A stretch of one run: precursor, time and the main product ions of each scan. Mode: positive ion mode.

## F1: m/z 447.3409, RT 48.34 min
289.0864 100
141.0419 44
307.1289 23
148.9241 11
99.0367 8
85.0942 7
167.0224 3
287.7246 2

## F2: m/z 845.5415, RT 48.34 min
264.2646 100
265.2679 54
184.0703 40
282.2740 14
283.0130 13
505.5117 12
252.2644 11
565.6143 8
473.9265 8
261.2994 7
287.8248 7
194.1892 7
457.9644 7
169.8751 7
124.9928 5

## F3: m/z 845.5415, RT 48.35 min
585.5209 100
521.6124 45
503.5508 41
264.2210 33
563.6657 21
660.6370 21
827.6984 20
561.9393 15
265.1693 15
505.6001 15
502.5093 13
520.6293 13
504.6635 12
282.9858 10
828.6995 10
819.1165 9
785.6399 8
786.6920 8
813.7938 8
184.0401 6
827.0089 6
628.3331 6

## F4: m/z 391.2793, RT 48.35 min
149.0244 100
279.1805 88
373.2925 74
167.1421 24
195.1750 23
331.2269 22
335.3549 19
329.2812 17
261.1937 16
364.1326 16
315.3119 14
350.2802 11
381.3403 11
295.0936 9
304.0713 8
71.0557 7
313.2531 7
306.0602 6
191.0722 5
133.1170 5

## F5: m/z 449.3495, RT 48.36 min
449.3537 100
149.0210 48
150.0245 37
151.0254 9
197.1692 5
272.1813 4
312.8134 3
121.0846 3
126.9669 3

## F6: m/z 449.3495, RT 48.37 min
291.0938 100
290.1639 82
141.0709 52
289.1765 42
142.0557 41
431.3184 32
309.2283 30
308.2236 22
430.2094 17
149.0381 14
432.3378 13
143.1487 12
99.0785 9
149.9893 8
307.3300 7
100.0602 6
151.0724 5
433.0472 3
167.0038 3
373.3462 2
440.9921 2
417.2686 2

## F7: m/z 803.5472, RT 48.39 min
785.5945 100
184.0374 78
744.5435 62
786.6895 21
557.3525 15
743.4604 14
742.3284 12
620.5916 12
219.1915 12
644.3336 10
618.5718 10
730.5267 10
653.1742 9
617.7255 9
761.5618 8
682.2588 7
185.1548 7
383.0117 7
520.6865 7
783.8638 7
760.8816 6
650.4050 6

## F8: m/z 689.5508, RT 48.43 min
184.0585 100
671.7149 11
433.3836 3
631.2977 3
501.5810 2
495.3967 2
431.2062 2
633.6494 2
644.3803 2
185.0109 2
499.3889 2
503.3563 1
604.9915 1
629.9585 1
593.5185 1
397.1661 1
353.1971 1
615.2346 1
627.6632 1
573.8574 1
351.1540 1
645.5401 1

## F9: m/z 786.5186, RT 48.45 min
184.0143 100
601.6089 71
768.8141 21
727.4604 13
688.7360 6
726.5244 5
552.4395 5
730.3958 4
518.5009 4
522.6617 4
568.5087 3
751.8668 3
720.6779 3
500.4764 3
663.4635 3
489.5357 2
734.1294 2
602.3475 2
743.6896 2
593.5522 2
426.9406 2
770.5109 2

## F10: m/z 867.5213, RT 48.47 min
585.5376 100
607.5243 84
282.9562 36
625.5037 13
782.6681 5
849.6688 4
848.6918 2
581.3553 2
401.3751 2
705.5350 2
687.5201 2
608.4876 1
807.8053 1
586.3963 1
269.2570 1

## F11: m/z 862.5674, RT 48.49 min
844.6364 100
845.4871 64
775.4696 55
505.2446 51
761.5806 43
830.4657 39
580.3514 35
803.5068 34
764.4528 31
663.5846 30
804.7651 29
506.2786 26
558.3578 22
654.5667 22
771.5436 21
819.8468 21
598.3893 21
854.0619 18
776.3387 18
659.4753 18
745.5438 16
730.5446 16

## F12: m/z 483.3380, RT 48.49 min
483.3372 100
329.1673 13
343.1830 11
171.0030 4
189.0127 2
97.1002 1
125.0944 1
316.9020 1
125.0578 1
95.0843 1
444.7411 1
378.6765 1
222.7845 1
111.0434 1
156.0996 1
146.9633 1

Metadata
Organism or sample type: Homo sapiens
Acquired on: LTQ Orbitrap Velos
Strain: Calu-3
Treatment: pandemic H1N1 influenza virus (Cal04)
Method: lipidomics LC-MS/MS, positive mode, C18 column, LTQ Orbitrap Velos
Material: cultured lung cells, lipid extract
Extract: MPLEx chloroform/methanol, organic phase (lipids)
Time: 48 h
Title: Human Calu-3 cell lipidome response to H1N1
